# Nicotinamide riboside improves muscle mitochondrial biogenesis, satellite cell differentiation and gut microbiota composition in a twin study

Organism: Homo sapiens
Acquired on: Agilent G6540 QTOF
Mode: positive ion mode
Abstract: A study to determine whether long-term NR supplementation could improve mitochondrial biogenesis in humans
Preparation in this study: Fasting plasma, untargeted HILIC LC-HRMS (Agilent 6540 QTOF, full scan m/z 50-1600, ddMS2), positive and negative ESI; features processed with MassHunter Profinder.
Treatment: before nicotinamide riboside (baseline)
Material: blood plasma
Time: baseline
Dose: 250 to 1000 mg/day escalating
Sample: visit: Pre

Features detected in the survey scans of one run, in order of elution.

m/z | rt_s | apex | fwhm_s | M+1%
199.128 | 681 | 1.0e3 | 15 | -
758.569 | 681 | 6.5e2 | 25 | 53
243.132 | 681 | 5.3e2 | 8 | -
367.376 | 681 | 4.2e2 | 10 | -
198.186 | 681 | 4.1e2 | 10 | -
227.173 | 682 | 1.7e3 | 24 | -
322.285 | 682 | 8.8e2 | 19 | -
344.229 | 682 | 6.5e2 | 18 | -
230.173 | 682 | 6.2e2 | 6 | -
498.400 | 682 | 5.9e2 | 17 | -
410.348 | 682 | 5.2e2 | 27 | -
782.568 | 682 | 5.2e2 | 11 | -
496.384 | 682 | 4.4e2 | 4 | -
288.253 | 682 | 4.1e2 | 8 | -
251.187 | 683 | 6.8e2 | 6 | -
440.357 | 683 | 5.5e2 | 10 | -
224.133 | 683 | 4.6e2 | 6 | -
311.189 | 683 | 4.4e2 | 7 | -
349.295 | 683 | 4.0e2 | 18 | -
126.055 | 683 | 3.9e2 | 5 | -
280.236 | 684 | 5.9e2 | 13 | -
283.175 | 684 | 5.7e2 | 11 | -
133.075 | 684 | 5.2e2 | 4 | -
760.581 | 684 | 5.1e2 | 13 | -
257.223 | 684 | 7.6e2 | 32 | -
279.161 | 684 | 4.7e2 | 10 | -
227.170 | 685 | 1.6e3 | 6 | -
109.076 | 685 | 1.1e3 | 11 | -
181.169 | 685 | 5.5e2 | 11 | -
393.320 | 685 | 4.5e2 | 13 | -
732.546 | 685 | 4.3e2 | 42 | -
703.533 | 685 | 4.1e2 | 7 | -
147.057 | 686 | 4.9e2 | 7 | -
542.422 | 686 | 4.3e2 | 8 | -
422.376 | 686 | 4.1e2 | 7 | -
572.449 | 686 | 3.9e2 | 5 | -
453.348 | 686 | 3.9e2 | 6 | -
139.050 | 686 | 9.7e2 | 19 | -
378.324 | 686 | 9.1e2 | 37 | -
226.121 | 686 | 5.0e2 | 7 | -
209.164 | 687 | 7.9e2 | 10 | -
300.290 | 687 | 5.4e2 | 6 | -
199.180 | 688 | 5.2e2 | 15 | -
237.170 | 688 | 4.9e2 | 12 | -
453.397 | 689 | 1.1e3 | 36 | -
337.325 | 689 | 8.0e2 | 18 | -
213.196 | 689 | 6.7e2 | 9 | -
352.322 | 689 | 5.7e2 | 16 | -
645.497 | 689 | 4.8e2 | 13 | -
347.316 | 689 | 7.2e2 | 15 | -
234.097 | 689 | 6.9e2 | 10 | -
672.523 | 689 | 6.5e2 | 21 | -
396.357 | 689 | 5.8e2 | 23 | -
364.308 | 689 | 5.5e2 | 2 | -
211.168 | 689 | 4.7e2 | 5 | -
172.133 | 689 | 4.2e2 | 10 | -
166.122 | 689 | 4.1e2 | 9 | -
239.149 | 690 | 1.3e3 | 34 | -
325.201 | 690 | 8.1e2 | 43 | -
408.330 | 690 | 6.9e2 | 13 | -
528.432 | 690 | 6.4e2 | 3 | -
372.344 | 690 | 6.2e2 | 7 | -
289.294 | 690 | 5.7e2 | 6 | -
358.366 | 690 | 4.1e2 | 12 | -
272.226 | 690 | 4.1e2 | 10 | -
454.374 | 691 | 7.0e2 | 8 | -
256.226 | 691 | 6.2e2 | 11 | -
185.164 | 691 | 5.7e2 | 12 | -
251.183 | 691 | 5.3e2 | 9 | -
294.205 | 691 | 4.7e2 | 4 | -
369.346 | 691 | 5.7e2 | 13 | -
126.110 | 691 | 5.4e2 | 8 | -
629.502 | 691 | 4.4e2 | 11 | -
406.204 | 691 | 4.3e2 | 4 | -
198.185 | 691 | 4.3e2 | 4 | -
356.075 | 692 | 6.2e2 | 7 | -
283.173 | 692 | 4.9e2 | 6 | -
280.264 | 692 | 4.9e2 | 11 | -
227.211 | 692 | 4.3e2 | 3 | -
378.326 | 693 | 8.4e2 | 13 | -
294.251 | 693 | 5.6e2 | 7 | -
208.132 | 693 | 4.3e2 | 8 | -
297.240 | 693 | 4.3e2 | 5 | -
174.127 | 693 | 4.2e2 | 4 | -
258.206 | 693 | 4.1e2 | 6 | -
462.315 | 694 | 4.0e2 | 4 | -
199.129 | 694 | 9.2e2 | 12 | -
213.141 | 694 | 7.6e2 | 8 | -
366.372 | 695 | 1.2e3 | 54 | -
251.152 | 695 | 5.3e2 | 6 | -
156.137 | 695 | 5.3e2 | 7 | -
142.123 | 695 | 5.2e2 | 7 | -
572.461 | 695 | 5.0e2 | 18 | -
144.137 | 695 | 4.2e2 | 4 | -
147.055 | 695 | 4.0e2 | 7 | -
208.170 | 695 | 6.5e2 | 17 | -
659.512 | 695 | 5.9e2 | 10 | -
703.539 | 695 | 4.4e2 | 23 | -
566.567 | 696 | 8.5e2 | 9 | -
209.160 | 696 | 6.6e2 | 8 | -
440.384 | 696 | 6.4e2 | 11 | -
311.185 | 696 | 6.1e2 | 13 | -
211.170 | 696 | 4.8e2 | 5 | -
227.174 | 697 | 1.5e3 | 12 | -
394.312 | 697 | 6.6e2 | 7 | -
349.295 | 697 | 5.1e2 | 10 | -
396.330 | 697 | 5.0e2 | 5 | -
149.025 | 697 | 4.9e2 | 3 | -
760.577 | 697 | 4.4e2 | 11 | -
131.082 | 697 | 4.3e2 | 7 | -
107.070 | 697 | 5.7e2 | 4 | -
200.200 | 697 | 5.1e2 | 6 | -
161.070 | 697 | 4.9e2 | 15 | -
392.342 | 697 | 4.6e2 | 17 | -
209.200 | 697 | 4.0e2 | 7 | -
366.318 | 697 | 3.8e2 | 6 | -
235.131 | 698 | 5.6e2 | 16 | -
169.086 | 698 | 4.5e2 | 17 | -
229.198 | 698 | 1.2e3 | 28 | -
429.340 | 698 | 7.2e2 | 21 | -
244.264 | 698 | 6.0e2 | 9 | -
216.195 | 698 | 5.5e2 | 19 | -
313.329 | 699 | 5.2e2 | 15 | -
208.137 | 699 | 5.2e2 | 10 | -
198.158 | 699 | 5.1e2 | 2 | -
153.101 | 699 | 4.1e2 | 11 | -
90.935 | 700 | 1.3e3 | 8 | -
672.526 | 700 | 6.2e2 | 20 | -
708.509 | 700 | 5.3e2 | 35 | -
133.077 | 700 | 5.1e2 | 11 | -
322.285 | 700 | 1.1e3 | 53 | -
454.371 | 700 | 6.4e2 | 8 | -
746.560 | 700 | 5.2e2 | 19 | -
440.354 | 700 | 5.0e2 | 5 | -
367.376 | 700 | 4.0e2 | 7 | -
394.164 | 701 | 8.4e2 | 20 | 39
440.379 | 701 | 6.2e2 | 6 | -
124.039 | 701 | 5.2e2 | 5 | -
226.123 | 701 | 5.2e2 | 14 | -
107.070 | 701 | 4.2e2 | 6 | -
199.130 | 702 | 1.4e3 | 2 | -
347.314 | 702 | 7.7e2 | 7 | -
114.055 | 702 | 6.6e2 | 4 | -
172.096 | 702 | 6.4e2 | 4 | -
121.088 | 702 | 4.3e2 | 6 | -
335.278 | 702 | 4.0e2 | 9 | -
227.156 | 703 | 1.1e3 | 6 | -
351.327 | 703 | 8.2e2 | 11 | -
409.372 | 703 | 7.5e2 | 5 | -
213.145 | 703 | 7.3e2 | 9 | -
410.345 | 703 | 5.8e2 | 8 | -
228.230 | 703 | 5.6e2 | 7 | -
476.301 | 703 | 4.6e2 | 6 | -
396.351 | 703 | 4.4e2 | 4 | -
702.536 | 703 | 7.6e2 | 40 | -
172.169 | 703 | 5.4e2 | 13 | -
171.148 | 704 | 6.1e2 | 9 | -
157.170 | 704 | 5.6e2 | 6 | -
89.060 | 704 | 5.0e2 | 15 | -
383.399 | 704 | 4.5e2 | 15 | -
337.328 | 705 | 7.3e2 | 21 | -
167.118 | 705 | 4.5e2 | 15 | -
72.044 | 705 | 1.2e3 | 5 | -
239.084 | 705 | 9.6e2 | 7 | -
408.331 | 705 | 5.2e2 | 5 | -
155.118 | 705 | 4.7e2 | 4 | -
454.370 | 706 | 7.8e2 | 7 | -
290.286 | 706 | 6.3e2 | 6 | -
182.137 | 706 | 6.2e2 | 5 | -
150.077 | 706 | 5.1e2 | 13 | -
392.292 | 706 | 4.7e2 | 12 | -
716.548 | 706 | 4.4e2 | 7 | -
279.159 | 706 | 8.3e2 | 10 | -
114.057 | 706 | 7.7e2 | 3 | -
237.231 | 706 | 7.0e2 | 7 | -
199.180 | 706 | 6.7e2 | 26 | -
96.044 | 706 | 4.3e2 | 7 | -
528.424 | 706 | 4.2e2 | 5 | -
243.208 | 707 | 1.0e3 | 30 | -
352.320 | 707 | 6.9e2 | 18 | -
200.163 | 707 | 5.8e2 | 10 | -
170.154 | 707 | 4.7e2 | 14 | -
242.219 | 707 | 4.4e2 | 5 | -
272.258 | 708 | 5.4e2 | 10 | -
272.229 | 708 | 5.1e2 | 4 | -
138.103 | 708 | 4.7e2 | 7 | -
711.209 | 708 | 5.3e2 | 40 | -
245.193 | 709 | 7.5e2 | 10 | -
110.060 | 709 | 4.7e2 | 11 | -
392.342 | 709 | 4.3e2 | 10 | -
277.198 | 709 | 7.2e2 | 26 | -
228.232 | 709 | 5.8e2 | 7 | -
394.317 | 709 | 5.1e2 | 8 | -
267.173 | 709 | 5.0e2 | 5 | -
157.170 | 709 | 4.8e2 | 10 | -
340.282 | 709 | 4.3e2 | 7 | -
351.331 | 710 | 8.5e2 | 20 | -
309.298 | 710 | 7.2e2 | 35 | -
484.403 | 710 | 5.9e2 | 18 | -
283.174 | 710 | 5.8e2 | 13 | -
121.089 | 710 | 4.6e2 | 15 | -
153.099 | 710 | 3.8e2 | 6 | -
156.138 | 711 | 7.5e2 | 10 | -
142.122 | 711 | 4.6e2 | 12 | -
585.472 | 711 | 4.6e2 | 3 | -
183.103 | 711 | 4.0e2 | 7 | -
484.397 | 711 | 7.2e2 | 9 | -
272.262 | 711 | 4.2e2 | 6 | -
149.023 | 711 | 3.9e2 | 15 | -
227.169 | 712 | 1.3e3 | 7 | -
199.130 | 712 | 1.1e3 | 17 | -
147.983 | 712 | 7.5e2 | 13 | -
216.160 | 712 | 4.6e2 | 4 | -
306.277 | 712 | 4.3e2 | 10 | -
174.127 | 712 | 4.2e2 | 13 | -
514.416 | 712 | 3.9e2 | 23 | -
325.200 | 713 | 9.4e2 | 5 | -
243.206 | 713 | 7.1e2 | 8 | -
251.154 | 713 | 6.5e2 | 9 | -
676.680 | 713 | 4.9e2 | 31 | -
319.289 | 713 | 4.8e2 | 5 | -
223.214 | 713 | 4.6e2 | 7 | -
335.279 | 713 | 4.5e2 | 13 | -
226.122 | 713 | 4.1e2 | 4 | -
256.175 | 713 | 6.3e2 | 21 | -
380.293 | 713 | 5.1e2 | 3 | -
123.055 | 713 | 5.1e2 | 22 | -
198.185 | 713 | 4.2e2 | 12 | -
257.223 | 714 | 9.5e2 | 16 | -
350.290 | 714 | 4.7e2 | 5 | -
147.091 | 714 | 4.4e2 | 18 | -
167.154 | 714 | 4.4e2 | 24 | -
422.348 | 714 | 7.5e2 | 17 | -
251.184 | 714 | 4.9e2 | 12 | -
107.070 | 714 | 4.5e2 | 26 | -
167.114 | 714 | 3.8e2 | 7 | -
171.104 | 714 | 3.8e2 | 4 | -
279.160 | 715 | 7.6e2 | 8 | -
354.336 | 715 | 7.6e2 | 12 | -
392.286 | 715 | 5.1e2 | 9 | -
378.330 | 716 | 7.4e2 | 10 | -
230.175 | 716 | 7.0e2 | 7 | -
243.209 | 716 | 6.1e2 | 4 | -
211.169 | 716 | 5.9e2 | 10 | -
138.102 | 716 | 5.6e2 | 7 | -
184.144 | 716 | 5.6e2 | 15 | -
222.151 | 716 | 4.0e2 | 4 | -
432.280 | 716 | 3.8e2 | 6 | -
92.933 | 716 | 7.9e2 | 2 | -
172.134 | 716 | 5.4e2 | 9 | -
252.207 | 716 | 4.0e2 | 4 | -
134.097 | 717 | 9.4e2 | 2 | -
306.279 | 717 | 5.4e2 | 16 | -
716.549 | 717 | 5.6e2 | 6 | -
426.370 | 717 | 5.1e2 | 5 | -
645.496 | 717 | 4.3e2 | 10 | -
703.543 | 717 | 4.0e2 | 5 | -
484.384 | 718 | 5.4e2 | 6 | -
240.197 | 718 | 5.0e2 | 26 | -
542.434 | 718 | 4.5e2 | 4 | -
127.086 | 718 | 4.4e2 | 16 | -
453.344 | 718 | 4.1e2 | 13 | -
144.138 | 718 | 3.9e2 | 9 | -
213.197 | 719 | 8.3e2 | 25 | -
498.402 | 719 | 6.3e2 | 20 | -
344.230 | 719 | 6.2e2 | 4 | -
566.569 | 719 | 6.0e2 | 23 | -
340.283 | 719 | 5.5e2 | 9 | -
392.293 | 719 | 4.9e2 | 4 | -
629.499 | 719 | 4.7e2 | 6 | -
272.222 | 719 | 5.7e2 | 10 | -
214.181 | 720 | 9.1e2 | 24 | -
251.153 | 720 | 6.4e2 | 10 | -
689.520 | 720 | 4.0e2 | 21 | -
152.100 | 720 | 3.9e2 | 4 | -
126.109 | 720 | 6.3e2 | 8 | -
272.259 | 721 | 5.8e2 | 7 | -
169.086 | 721 | 5.1e2 | 7 | -
211.141 | 721 | 4.8e2 | 8 | -
131.081 | 721 | 4.7e2 | 6 | -
440.380 | 722 | 6.1e2 | 7 | -
346.132 | 722 | 5.1e2 | 4 | -
372.277 | 722 | 1.1e3 | 4 | -
429.344 | 722 | 7.3e2 | 7 | -
223.217 | 722 | 5.4e2 | 12 | -
279.158 | 722 | 5.2e2 | 7 | -
244.264 | 722 | 4.3e2 | 11 | -
114.065 | 723 | 8.1e2 | 8 | -
136.051 | 723 | 7.8e2 | 7 | -
629.508 | 723 | 4.1e2 | 4 | -
694.493 | 723 | 3.9e2 | 8 | -
337.325 | 724 | 7.3e2 | 7 | -
145.076 | 724 | 7.1e2 | 15 | -
313.329 | 724 | 5.5e2 | 42 | -
172.959 | 724 | 4.8e2 | 6 | -
235.131 | 724 | 4.6e2 | 4 | -
392.343 | 724 | 4.1e2 | 12 | -
227.175 | 725 | 1.7e3 | 8 | -
245.195 | 725 | 9.4e2 | 13 | -
209.162 | 725 | 6.9e2 | 24 | -
283.280 | 725 | 5.3e2 | 10 | -
572.456 | 725 | 4.6e2 | 18 | -
172.133 | 725 | 4.6e2 | 7 | -
496.341 | 725 | 6.1e2 | 29 | -
356.074 | 725 | 5.8e2 | 5 | -
226.123 | 725 | 5.2e2 | 12 | -
352.327 | 725 | 4.9e2 | 4 | -
520.338 | 725 | 4.8e2 | 17 | -
224.132 | 725 | 4.4e2 | 6 | -
338.286 | 725 | 4.1e2 | 9 | -
484.409 | 726 | 6.6e2 | 8 | -
184.144 | 726 | 3.9e2 | 6 | -
223.988 | 727 | 5.9e2 | 7 | -
208.169 | 727 | 5.3e2 | 18 | -
347.314 | 727 | 5.8e2 | 21 | -
528.433 | 727 | 5.2e2 | 6 | -
305.267 | 727 | 3.9e2 | 4 | -
563.468 | 727 | 3.9e2 | 9 | -
327.200 | 728 | 4.6e2 | 4 | -
144.139 | 728 | 3.9e2 | 10 | -
153.102 | 728 | 5.1e2 | 13 | -
453.346 | 728 | 4.7e2 | 7 | -
131.081 | 728 | 4.2e2 | 6 | -
343.296 | 728 | 3.9e2 | 8 | -
212.144 | 729 | 2.0e3 | 67 | -
378.325 | 729 | 8.8e2 | 32 | -
312.158 | 729 | 6.2e2 | 30 | -
256.227 | 729 | 4.7e2 | 9 | -
169.088 | 729 | 4.2e2 | 7 | -
347.319 | 730 | 7.1e2 | 6 | -
408.331 | 730 | 5.8e2 | 6 | -
260.160 | 730 | 5.2e2 | 3 | -
210.160 | 730 | 4.9e2 | 9 | -
176.143 | 730 | 6.7e2 | 24 | -
352.319 | 730 | 6.0e2 | 16 | -
396.355 | 730 | 4.8e2 | 15 | -
716.546 | 730 | 4.7e2 | 8 | -
202.181 | 730 | 4.4e2 | 14 | -
89.060 | 730 | 4.2e2 | 16 | -
645.494 | 730 | 3.8e2 | 7 | -
126.110 | 731 | 4.5e2 | 6 | -
394.315 | 731 | 4.2e2 | 7 | -
213.143 | 731 | 8.1e2 | 9 | -
155.118 | 731 | 7.1e2 | 5 | -
167.116 | 731 | 7.0e2 | 12 | -
542.426 | 731 | 6.2e2 | 12 | -
484.399 | 731 | 5.5e2 | 12 | -
208.134 | 731 | 4.8e2 | 15 | -
59.060 | 731 | 4.0e2 | 5 | -
199.129 | 732 | 9.1e2 | 3 | -
195.185 | 732 | 8.6e2 | 6 | -
224.128 | 732 | 7.4e2 | 18 | -
498.407 | 732 | 5.7e2 | 4 | -
223.216 | 732 | 5.7e2 | 4 | -
200.165 | 732 | 5.5e2 | 15 | -
216.194 | 733 | 5.3e2 | 9 | -
172.098 | 733 | 4.0e2 | 32 | -
582.473 | 733 | 3.9e2 | 11 | -
440.381 | 733 | 5.3e2 | 7 | -
200.128 | 733 | 4.1e2 | 9 | -
211.168 | 733 | 4.1e2 | 4 | -
153.138 | 734 | 5.9e2 | 9 | -
226.121 | 734 | 5.3e2 | 13 | -
547.395 | 734 | 4.6e2 | 6 | -
364.143 | 734 | 4.6e2 | 10 | -
227.210 | 734 | 4.1e2 | 13 | -
213.194 | 735 | 7.3e2 | 2 | -
251.185 | 735 | 6.8e2 | 7 | -
364.305 | 735 | 6.7e2 | 4 | -
182.133 | 735 | 4.6e2 | 6 | -
178.159 | 735 | 7.4e2 | 9 | -
208.170 | 735 | 7.0e2 | 9 | -
170.127 | 735 | 5.4e2 | 18 | -
372.351 | 735 | 5.1e2 | 5 | -
182.137 | 735 | 4.7e2 | 6 | -
279.157 | 735 | 4.4e2 | 10 | -
341.356 | 735 | 4.0e2 | 7 | -
408.332 | 736 | 7.2e2 | 13 | -
255.206 | 736 | 6.1e2 | 18 | -
346.132 | 736 | 5.2e2 | 15 | -
369.347 | 736 | 4.7e2 | 37 | -
703.533 | 736 | 4.0e2 | 9 | -
300.202 | 736 | 6.5e2 | 23 | -
240.197 | 736 | 5.3e2 | 12 | -
297.242 | 736 | 5.0e2 | 12 | -
74.096 | 736 | 4.5e2 | 9 | -
305.268 | 736 | 4.3e2 | 6 | -
396.360 | 736 | 4.0e2 | 9 | -
440.355 | 737 | 5.6e2 | 6 | -
228.231 | 737 | 5.6e2 | 2 | -
356.315 | 737 | 4.3e2 | 18 | -
140.125 | 738 | 3.9e2 | 9 | -
396.354 | 738 | 6.6e2 | 10 | -
223.218 | 738 | 4.3e2 | 4 | -
239.152 | 739 | 7.3e2 | 6 | -
213.140 | 739 | 6.6e2 | 10 | -
288.254 | 739 | 5.1e2 | 7 | -
498.414 | 739 | 4.0e2 | 3 | -
528.434 | 739 | 6.5e2 | 7 | -
226.125 | 739 | 6.0e2 | 6 | -
